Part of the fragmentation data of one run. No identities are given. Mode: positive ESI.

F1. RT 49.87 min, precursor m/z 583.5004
279.265: 100, 583.502: 43, 95.085: 36, 121.100: 28, 93.069: 26, 109.100: 22
135.115: 22, 97.064: 20, 107.084: 20, 91.053: 17, 133.100: 16, 119.084: 16
105.069: 14, 285.218: 13, 97.100: 13, 219.172: 10, 131.084: 9, 123.115: 8
203.177: 8, 145.100: 8, 149.131: 7, 565.492: 7, 175.146: 7, 147.115: 6
117.068: 6, 137.131: 6, 187.145: 5, 491.456: 5

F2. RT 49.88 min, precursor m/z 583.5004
279.307: 100, 565.507: 62, 509.541: 42, 491.474: 38, 285.341: 26, 203.206: 18
510.671: 15, 185.106: 13, 277.239: 13, 269.264: 13, 261.224: 12, 419.387: 10
295.300: 9, 431.355: 8, 303.301: 8, 566.654: 8, 381.438: 7, 525.461: 7
547.677: 7, 267.241: 7, 553.762: 7, 527.474: 7, 459.445: 6, 379.339: 6
327.274: 6, 247.093: 5, 151.141: 5, 271.104: 5

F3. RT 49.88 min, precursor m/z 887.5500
283.015: 100, 184.071: 52, 284.019: 29, 285.020: 18, 605.533: 17, 185.075: 6
604.529: 5, 627.518: 5, 603.528: 3, 265.005: 3, 266.252: 2

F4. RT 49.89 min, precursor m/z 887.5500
282.999: 100, 627.594: 69, 605.581: 52, 283.979: 46, 604.656: 27, 285.094: 27
626.568: 26, 625.690: 19, 869.718: 16, 184.016: 11, 645.686: 11, 826.554: 10
870.605: 9, 845.761: 8, 743.549: 7, 454.769: 6, 628.873: 6, 439.057: 6
797.317: 5, 485.934: 5, 603.718: 5, 701.435: 5, 748.165: 5, 210.934: 5
650.881: 4, 562.580: 4, 861.946: 4, 406.165: 4

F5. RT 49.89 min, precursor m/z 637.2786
637.279: 100, 449.125: 93, 99.025: 36, 147.115: 30, 260.971: 13, 393.061: 12
184.071: 11, 197.001: 7, 369.160: 7, 255.021: 5, 181.006: 4, 189.161: 4
257.036: 4, 311.082: 4, 336.997: 4, 581.232: 3, 525.173: 3, 133.100: 3
161.130: 3, 313.098: 3, 91.053: 3, 431.169: 3, 223.049: 2, 166.991: 2

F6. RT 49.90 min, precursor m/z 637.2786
581.275: 100, 449.142: 89, 450.145: 27, 525.279: 11, 582.329: 9, 369.163: 8
393.167: 7, 370.195: 7, 367.147: 6, 431.294: 6, 313.080: 6, 311.029: 6
184.110: 3, 407.710: 3, 394.113: 3, 313.995: 3, 279.158: 3, 312.080: 3
591.301: 2, 329.192: 2, 147.127: 2

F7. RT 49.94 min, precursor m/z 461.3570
289.087: 100, 303.133: 98, 141.111: 71, 155.079: 49, 307.170: 32, 321.242: 17
83.111: 6, 148.990: 6, 113.140: 5, 301.838: 5, 443.485: 5, 403.341: 3
410.771: 2

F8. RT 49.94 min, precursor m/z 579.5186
579.518: 100, 95.084: 90, 109.100: 60, 97.100: 36, 96.088: 27, 123.115: 26
121.100: 25, 135.115: 22, 110.103: 20, 266.253: 19, 265.249: 18, 111.116: 15
239.234: 14, 240.237: 12, 149.131: 11, 124.119: 11, 137.131: 10, 98.103: 10
136.118: 10, 122.103: 10, 93.069: 9, 248.242: 8, 151.146: 8, 247.239: 7
107.084: 7, 150.134: 6, 112.119: 6, 163.146: 5

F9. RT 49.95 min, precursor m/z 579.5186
579.511: 100, 266.267: 33, 265.230: 28, 322.263: 18, 240.173: 13, 321.313: 10
239.239: 10, 267.209: 9, 504.453: 9, 248.236: 7, 505.705: 5, 135.118: 5
237.248: 4, 151.191: 4, 247.163: 4, 323.334: 4, 241.185: 4, 192.221: 3
152.055: 3, 164.925: 3, 149.127: 3, 221.200: 3, 136.152: 3, 163.210: 3
123.144: 3, 561.495: 3, 268.307: 2, 137.133: 2

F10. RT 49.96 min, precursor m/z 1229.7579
1219.493: 100, 1144.414: 73, 624.004: 72, 1157.407: 69, 1201.589: 64, 426.221: 63
1150.544: 62, 846.983: 61, 906.068: 60, 1109.503: 58, 1111.892: 57, 1222.668: 53
1059.271: 53, 647.836: 51, 699.685: 50, 737.767: 45, 306.248: 44, 965.013: 42
1134.845: 42, 819.126: 40, 1057.559: 40, 244.168: 40, 1053.652: 40, 778.363: 39
1098.510: 39, 782.365: 39, 586.929: 38, 709.464: 38

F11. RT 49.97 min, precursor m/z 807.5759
184.038: 100, 749.423: 42, 621.501: 24, 184.957: 23, 262.142: 22, 622.423: 20
710.446: 15, 667.537: 15, 790.682: 13, 587.396: 13, 460.139: 12, 556.909: 11
772.421: 11, 752.314: 11, 590.356: 11, 711.136: 11, 539.062: 10, 717.053: 10
481.328: 10, 585.416: 10, 709.590: 10, 628.615: 9, 721.549: 9, 650.420: 9
372.223: 9, 675.206: 9, 750.575: 9, 263.098: 9

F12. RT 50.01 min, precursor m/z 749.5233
183.964: 100, 577.615: 80, 564.523: 47, 731.595: 33, 185.032: 14, 364.318: 9
365.304: 9, 651.555: 9, 496.348: 7, 732.587: 6, 511.419: 5, 690.365: 5
730.719: 5, 423.977: 5, 713.811: 5, 563.575: 4, 186.022: 4, 339.419: 4
508.811: 4, 390.256: 4, 692.544: 4, 689.380: 3, 449.384: 3, 693.510: 3
533.473: 3, 590.840: 3, 691.613: 3, 493.363: 3

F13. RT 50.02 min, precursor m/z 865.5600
847.958: 100, 541.663: 97, 682.428: 77, 765.841: 59, 820.829: 58, 740.389: 56
703.550: 51, 605.461: 49, 693.312: 48, 848.670: 47, 487.364: 42, 753.402: 41
570.446: 40, 540.564: 39, 276.175: 36, 514.511: 36, 679.466: 35, 631.205: 35
829.567: 31, 808.980: 31, 527.051: 30, 835.555: 30, 722.868: 30, 807.826: 29
746.547: 28, 650.218: 27, 644.976: 27, 684.477: 26

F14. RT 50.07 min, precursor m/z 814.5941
184.044: 100, 596.610: 76, 796.750: 44, 744.580: 40, 755.525: 37, 792.387: 33
440.235: 25, 797.460: 21, 547.583: 20, 565.924: 20, 313.103: 20, 756.240: 19
673.100: 18, 766.344: 18, 759.274: 16, 277.695: 16, 741.518: 16, 399.211: 15
588.051: 15, 476.096: 15, 465.091: 15, 176.810: 15, 152.136: 14, 702.422: 14
350.266: 14, 690.375: 14, 228.989: 13, 653.234: 13

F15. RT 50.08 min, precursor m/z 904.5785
886.632: 100, 887.672: 74, 881.557: 34, 846.581: 33, 746.127: 33, 848.704: 28
548.262: 28, 726.254: 26, 635.691: 25, 535.649: 25, 721.618: 25, 885.771: 24
462.665: 24, 733.072: 23, 506.321: 23, 505.233: 23, 661.486: 22, 577.625: 21
621.650: 21, 514.759: 20, 477.339: 19, 631.695: 19, 862.565: 19, 842.686: 18
344.289: 17, 775.484: 17, 432.750: 17, 512.569: 16

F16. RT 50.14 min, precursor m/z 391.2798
149.054: 100, 373.425: 65, 348.232: 60, 317.375: 54, 171.079: 49, 123.148: 49
355.000: 41, 161.814: 37, 189.235: 37, 315.041: 36, 299.047: 34, 152.998: 31
172.991: 31, 321.299: 26, 255.806: 23, 238.056: 23, 237.156: 22, 208.907: 22
355.882: 22, 234.203: 22, 119.010: 20, 213.067: 19, 113.945: 19, 374.192: 19
349.318: 19, 325.318: 19, 361.875: 16, 125.012: 16

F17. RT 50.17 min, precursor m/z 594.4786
104.106: 100, 184.071: 25, 594.478: 23, 124.998: 6

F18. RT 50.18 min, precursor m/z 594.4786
594.485: 100, 535.361: 46, 566.331: 42, 385.051: 36, 539.058: 34, 576.450: 29
310.994: 22, 575.600: 18, 516.478: 18, 543.863: 17, 421.351: 16, 246.996: 15
139.002: 14, 277.290: 14, 557.026: 14, 479.582: 13, 325.098: 13, 337.369: 13
539.699: 12, 519.764: 12, 260.251: 11, 550.498: 11, 496.136: 11, 395.777: 11
322.921: 10, 314.093: 10, 537.692: 10, 486.728: 10

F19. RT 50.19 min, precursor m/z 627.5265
341.301: 100, 95.084: 42, 627.527: 35, 119.084: 27, 91.053: 22, 133.099: 22
105.069: 21, 109.100: 21, 203.177: 21, 93.069: 15, 121.100: 14, 97.100: 14
107.084: 12, 123.116: 11, 131.084: 11, 117.068: 11, 147.115: 10, 395.310: 8
145.100: 8, 137.131: 6, 135.115: 6, 175.146: 6, 339.285: 6, 269.223: 6
161.131: 5, 111.116: 5, 157.099: 5, 185.130: 5

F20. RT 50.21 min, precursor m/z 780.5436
184.024: 100, 721.698: 15, 653.423: 4, 762.452: 3, 562.280: 3, 348.084: 3
557.045: 3, 563.595: 2, 264.744: 2, 430.082: 2, 743.619: 2, 501.891: 2

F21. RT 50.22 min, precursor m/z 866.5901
849.666: 100, 610.563: 58, 766.593: 57, 258.058: 55, 609.624: 30, 790.594: 27
809.463: 22, 668.182: 19, 569.629: 17, 259.073: 16, 791.561: 16, 859.115: 14
753.509: 14, 693.871: 13, 737.755: 13, 312.676: 13, 585.908: 13, 482.352: 12
792.652: 11, 678.189: 11, 328.137: 11, 543.378: 11, 705.118: 11, 459.342: 10
362.179: 10, 848.872: 10, 593.836: 9, 769.534: 9

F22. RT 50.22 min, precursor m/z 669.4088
611.485: 100, 613.306: 30, 651.750: 22, 488.595: 13, 312.352: 12, 651.038: 10
609.570: 10, 320.845: 7, 660.877: 6, 284.272: 6, 507.733: 5, 598.825: 5
476.582: 5, 316.211: 4, 634.660: 4, 570.129: 4, 652.539: 4, 313.082: 4
421.388: 4, 506.531: 3, 641.637: 3, 397.465: 3, 283.321: 3, 482.396: 3
638.419: 3, 413.229: 3, 503.612: 3, 625.469: 3

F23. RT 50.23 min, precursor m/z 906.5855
888.776: 100, 889.729: 49, 429.064: 40, 605.706: 34, 355.158: 32, 287.081: 23
847.771: 23, 871.543: 21, 886.793: 19, 341.029: 18, 619.899: 17, 830.382: 17
646.705: 16, 449.401: 16, 848.684: 15, 887.945: 15, 409.356: 14, 184.002: 14
284.865: 13, 734.747: 13, 629.529: 13, 863.551: 13, 325.204: 13, 586.595: 13
890.395: 11, 832.788: 11, 874.514: 11, 808.575: 11

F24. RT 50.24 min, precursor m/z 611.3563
499.233: 100, 555.295: 21, 443.171: 12

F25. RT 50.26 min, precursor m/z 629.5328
629.536: 100, 342.304: 81, 95.084: 78, 109.100: 51, 343.306: 48, 341.300: 36
119.084: 34, 91.053: 33, 121.100: 29, 123.115: 25, 97.100: 23, 105.069: 22
133.100: 22, 93.069: 22, 203.177: 18, 96.088: 16, 135.115: 15, 107.084: 15
111.115: 12, 134.103: 12, 137.131: 12, 120.087: 11, 147.115: 11, 110.103: 11
204.180: 11, 106.072: 10, 265.248: 10, 131.084: 9

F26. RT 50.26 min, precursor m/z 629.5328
342.282: 100, 343.294: 56, 341.301: 47, 270.255: 8, 347.314: 4, 203.093: 3
269.203: 3, 204.245: 3, 271.321: 3, 345.211: 3, 265.281: 3, 340.367: 2
291.298: 2

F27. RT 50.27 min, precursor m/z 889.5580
629.607: 100, 628.733: 28, 627.701: 14, 871.741: 10, 271.136: 6, 690.516: 3
496.351: 3, 583.272: 3, 559.687: 3, 870.840: 3, 504.346: 3, 433.267: 2
716.990: 2, 623.312: 2, 829.786: 2

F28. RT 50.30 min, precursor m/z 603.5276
603.526: 100, 95.084: 58, 109.100: 41, 121.100: 29, 135.115: 27, 97.100: 26
265.249: 24, 123.115: 21, 149.131: 15, 111.116: 12, 247.239: 11, 107.084: 11
93.069: 10, 137.131: 9, 165.162: 6, 163.146: 5, 151.146: 5, 177.162: 4
263.234: 4, 153.126: 3, 133.100: 3, 239.234: 3, 125.131: 3, 111.079: 3
139.110: 2, 175.146: 2, 161.131: 2, 191.177: 2

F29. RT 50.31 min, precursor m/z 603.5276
265.219: 100, 529.604: 29, 247.215: 24, 321.340: 19, 347.362: 14, 263.269: 14
547.458: 13, 273.240: 11, 313.238: 10, 177.165: 9, 319.317: 9, 135.060: 8
175.202: 7, 291.230: 6, 239.246: 5, 137.135: 5, 191.233: 4, 165.179: 4
181.236: 4, 267.297: 4, 189.209: 4, 223.241: 4, 431.508: 3, 585.454: 3
339.371: 3, 147.164: 3, 203.198: 3, 193.177: 3

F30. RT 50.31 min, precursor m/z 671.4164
653.588: 100, 612.432: 61, 490.687: 45, 610.393: 36, 635.663: 32, 629.296: 30
303.214: 30, 335.938: 29, 375.285: 28, 595.239: 25, 232.104: 25, 596.928: 25
613.572: 24, 473.698: 23, 383.934: 23, 294.218: 23, 578.707: 22, 419.750: 21
233.170: 21, 615.348: 20, 483.364: 20, 414.270: 20, 568.536: 20, 482.421: 18
293.300: 18, 379.253: 18, 266.062: 17, 584.636: 17

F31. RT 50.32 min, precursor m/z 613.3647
501.240: 100, 557.301: 49, 500.236: 48, 556.299: 11, 613.363: 8, 445.178: 6
499.234: 5, 444.175: 4

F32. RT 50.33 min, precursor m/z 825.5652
782.931: 100, 308.877: 97, 761.158: 95, 752.455: 93, 764.924: 89, 539.696: 89
594.959: 87, 521.472: 84, 562.954: 83, 658.296: 80, 565.404: 79, 237.871: 78
651.917: 76, 623.320: 76, 652.745: 74, 427.421: 73, 278.770: 70, 633.523: 70
810.624: 70, 768.248: 67, 480.534: 65, 725.628: 65, 781.603: 63, 808.439: 60
499.169: 60, 513.515: 60, 719.230: 59, 583.007: 50

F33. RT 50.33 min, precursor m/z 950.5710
690.450: 100, 349.154: 32, 350.157: 23, 689.442: 14, 367.163: 8, 103.865: 5
300.232: 5, 915.342: 5, 505.941: 5, 318.270: 5, 106.887: 5, 939.938: 4
798.928: 4, 235.862: 4, 289.189: 4, 397.996: 4, 409.323: 4, 129.126: 4
138.058: 4

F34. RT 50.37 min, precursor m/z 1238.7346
1223.729: 100, 936.974: 38, 1147.673: 35, 959.661: 33, 1050.565: 32, 515.155: 30
453.383: 29, 876.237: 27, 1229.830: 27, 1097.311: 26, 1161.582: 25, 1178.107: 24
1142.111: 23, 1047.403: 23, 1049.766: 21, 1030.494: 21, 812.057: 20, 1204.331: 19
1105.001: 19, 1144.887: 19, 1213.667: 19, 845.213: 18, 549.364: 18, 738.534: 18
1212.411: 17, 1235.325: 17, 501.547: 15, 945.739: 15

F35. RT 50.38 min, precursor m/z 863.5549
854.487: 100, 645.498: 41, 701.364: 40, 647.951: 36, 658.563: 35, 585.418: 29
838.383: 28, 844.606: 27, 452.786: 26, 426.037: 23, 364.335: 23, 678.546: 22
187.853: 22, 399.051: 21, 331.943: 20, 676.985: 19, 319.269: 18, 640.832: 18
521.606: 17, 541.173: 17, 615.004: 16, 318.102: 16, 714.728: 15, 771.987: 14
845.866: 14, 503.045: 13, 716.069: 13, 829.129: 13

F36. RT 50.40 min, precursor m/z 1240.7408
949.488: 100, 1181.122: 95, 1228.120: 78, 1063.671: 62, 1111.762: 60, 570.200: 59
873.109: 58, 298.938: 57, 512.586: 54, 1036.612: 53, 1049.788: 50, 536.558: 50
357.425: 49, 1006.564: 48, 1115.596: 48, 1080.550: 48, 1067.971: 45, 1169.049: 45
594.419: 43, 581.367: 42, 801.684: 42, 1077.662: 42, 1213.926: 42, 1104.924: 42
805.522: 41, 1028.844: 41, 544.378: 40, 1231.443: 39

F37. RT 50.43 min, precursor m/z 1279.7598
1261.909: 100, 1090.955: 51, 1111.978: 38, 1087.339: 34, 323.232: 30, 1009.534: 29
574.112: 28, 1168.466: 24, 999.577: 24, 1178.300: 24, 569.633: 22, 958.106: 20
346.221: 20, 1074.788: 19, 1142.795: 19, 1044.934: 19, 1200.620: 19, 1236.965: 18
870.595: 18, 560.605: 18, 1051.255: 18, 561.865: 18, 1010.258: 17, 558.780: 17
778.374: 17, 1264.678: 17, 1036.612: 17, 467.035: 16

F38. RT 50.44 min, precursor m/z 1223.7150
612.422: 100, 611.355: 81, 613.381: 65, 556.320: 51, 500.134: 32, 499.238: 25
555.192: 17, 557.352: 13, 1020.775: 13, 501.244: 11, 516.577: 8, 892.792: 6
696.603: 6, 858.712: 5, 534.591: 5, 681.732: 5, 444.176: 4, 445.298: 4
812.737: 4, 830.800: 4, 1207.851: 4, 881.031: 3, 670.208: 3, 817.244: 3
1162.562: 3, 893.565: 2, 875.424: 2, 577.096: 2

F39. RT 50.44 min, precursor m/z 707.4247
184.071: 100, 97.075: 32, 185.074: 20, 186.075: 11, 124.998: 3

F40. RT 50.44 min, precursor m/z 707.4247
183.981: 100, 185.025: 20, 689.497: 16, 186.087: 12, 690.719: 3, 497.677: 3
187.005: 2, 647.413: 2, 572.512: 2, 423.298: 2

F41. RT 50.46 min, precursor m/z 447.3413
289.144: 100, 429.304: 54, 431.187: 53, 411.491: 32, 307.104: 28, 251.814: 28
304.874: 26, 151.079: 23, 415.957: 19, 266.970: 18, 439.069: 17, 213.085: 17
133.171: 16, 236.880: 16, 336.278: 15, 445.047: 14, 442.761: 13, 403.250: 13
362.826: 13, 221.173: 12, 208.798: 12, 344.375: 12, 349.834: 12, 222.161: 11
292.954: 11, 329.240: 10, 223.056: 10, 430.367: 10

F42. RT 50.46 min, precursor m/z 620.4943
104.106: 100, 620.494: 39, 184.071: 18, 124.998: 4

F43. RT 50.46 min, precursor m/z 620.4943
433.274: 100, 602.489: 38, 184.069: 25, 377.072: 19, 603.566: 16, 561.434: 11
419.511: 11, 543.519: 10, 611.988: 8, 382.795: 8, 509.149: 7, 149.893: 7
565.411: 7, 279.083: 6, 240.226: 6, 415.105: 5, 239.259: 5, 585.452: 5
562.062: 5, 398.311: 5, 538.674: 4, 448.175: 4, 447.488: 4, 385.034: 4
352.857: 4, 534.000: 4, 350.977: 4, 593.423: 3

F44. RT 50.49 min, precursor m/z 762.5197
577.551: 100, 184.009: 47, 508.475: 29, 621.555: 11, 185.124: 6, 745.539: 6
578.588: 4, 742.935: 4, 705.273: 4, 689.740: 3, 392.253: 3, 524.503: 3
688.696: 3, 704.515: 3, 509.686: 2, 510.982: 2, 539.794: 2, 536.711: 2

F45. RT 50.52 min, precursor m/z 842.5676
787.473: 100, 586.624: 55, 825.888: 55, 745.480: 46, 511.340: 38, 784.406: 36
520.483: 30, 184.046: 28, 696.460: 28, 509.525: 24, 411.007: 23, 504.513: 23
460.843: 21, 587.589: 20, 503.577: 19, 414.089: 19, 609.115: 19, 505.655: 18
778.552: 18, 702.609: 17, 729.797: 16, 326.329: 14, 686.722: 14, 440.254: 13
620.610: 13, 512.773: 13, 521.510: 12, 176.127: 12

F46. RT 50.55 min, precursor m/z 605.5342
605.534: 100, 95.084: 53, 109.100: 33, 97.100: 21, 123.115: 19, 96.088: 17
121.100: 17, 135.115: 15, 110.103: 13, 111.115: 11, 137.131: 9, 93.069: 9
149.130: 8, 124.119: 8, 107.084: 7, 98.103: 7, 136.118: 7, 264.237: 6
265.250: 6, 122.103: 5, 263.234: 5, 266.253: 5, 138.134: 4, 133.099: 4
163.146: 4, 147.115: 3, 161.130: 3, 112.119: 3

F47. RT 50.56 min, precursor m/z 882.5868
282.950: 100, 683.448: 95, 548.058: 82, 535.299: 76, 591.998: 70, 725.617: 64
504.387: 61, 236.835: 59, 832.875: 59, 822.782: 58, 228.261: 46, 593.571: 45
770.984: 44, 826.935: 42, 880.714: 40, 866.706: 37, 215.037: 37, 676.208: 36
848.166: 36, 707.088: 35, 564.971: 35, 536.379: 35, 488.037: 33, 545.137: 33
759.848: 32, 270.932: 31, 394.844: 30, 823.667: 29

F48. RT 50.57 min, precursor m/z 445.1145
388.113: 100, 359.024: 81, 341.014: 66, 149.043: 45, 389.116: 37, 387.110: 16
225.040: 13, 324.982: 12, 167.053: 8, 312.082: 8, 147.064: 5, 311.079: 4
342.992: 4, 223.060: 4, 368.144: 3, 313.085: 2

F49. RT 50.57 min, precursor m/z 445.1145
429.066: 100, 388.213: 15, 389.188: 10, 340.996: 3, 430.060: 2, 391.224: 2

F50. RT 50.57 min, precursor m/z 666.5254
184.071: 100, 185.074: 27, 186.075: 14, 124.998: 3

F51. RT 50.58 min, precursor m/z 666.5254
184.032: 100, 185.022: 34, 186.008: 15, 621.359: 3

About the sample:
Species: Homo sapiens
MS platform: LTQ Orbitrap Velos
Preparation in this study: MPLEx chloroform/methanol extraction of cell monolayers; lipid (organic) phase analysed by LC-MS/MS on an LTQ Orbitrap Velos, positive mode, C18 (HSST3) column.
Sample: strain: Calu-3; time: 24 h; extract: MPLEx chloroform/methanol, organic phase (lipids); treatment: mock infection; method: lipidomics LC-MS/MS, positive mode, C18 column, LTQ Orbitrap Velos; material: cultured lung cells, lipid extract
Title: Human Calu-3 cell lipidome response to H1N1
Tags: omics, lipidomics, H7N9
MassIVE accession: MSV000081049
